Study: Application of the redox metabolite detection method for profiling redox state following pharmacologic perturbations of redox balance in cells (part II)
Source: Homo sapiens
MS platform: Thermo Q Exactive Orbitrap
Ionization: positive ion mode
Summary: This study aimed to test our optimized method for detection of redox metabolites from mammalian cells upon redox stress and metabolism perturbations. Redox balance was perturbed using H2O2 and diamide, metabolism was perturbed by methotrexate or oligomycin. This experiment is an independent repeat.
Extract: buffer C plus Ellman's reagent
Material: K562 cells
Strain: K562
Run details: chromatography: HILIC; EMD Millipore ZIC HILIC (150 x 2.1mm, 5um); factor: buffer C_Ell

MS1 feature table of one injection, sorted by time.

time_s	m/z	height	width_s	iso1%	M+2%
953	621.191	7.0e4	31	-	-
960	714.641	4.9e4	13	-	-
962	171.099	5.6e4	125	-	-
968	367.181	8.0e4	66	-	-
968	146.159	6.4e4	55	-	-
968	212.084	6.2e4	26	-	-
968	166.107	6.1e4	206	-	-
968	709.646	5.7e4	11	-	-
970	290.268	5.2e4	127	-	-
973	828.088	7.0e4	11	-	-
975	223.954	5.8e4	171	-	-
975	172.096	5.2e4	217	-	-
979	139.018	5.9e4	241	-	-
984	621.317	1.1e5	9	-	-
986	621.568	1.1e5	11	-	-
990	270.147	5.0e4	35	-	-
995	96.957	5.6e4	188	-	-
999	710.362	7.0e4	18	-	-
999	164.067	6.7e4	245	-	-
1008	174.127	5.6e4	254	-	-
1012	152.047	7.3e5	519	-	-
1012	146.159	5.5e4	55	-	-
1014	621.568	8.1e4	9	-	-
1014	179.990	5.8e4	243	-	-
1014	146.160	5.0e4	11	-	-
1016	128.070	5.7e4	258	-	-
1023	143.106	5.9e4	232	-	-
1025	146.159	5.2e4	9	-	-
1027	621.441	6.0e4	28	-	-
1027	125.096	5.1e4	136	-	-
1032	621.317	5.9e4	26	-	-
1032	149.117	5.7e4	265	-	-
1032	139.112	5.5e4	247	-	-
1038	458.688	1.1e5	74	-	-
1038	710.362	9.6e4	11	-	-
1041	146.159	6.0e4	35	-	-
1041	212.084	5.3e4	48	-	-
1041	233.967	5.2e4	118	-	-
1043	222.920	5.9e4	237	-	-
1051	709.933	1.4e5	26	-	-
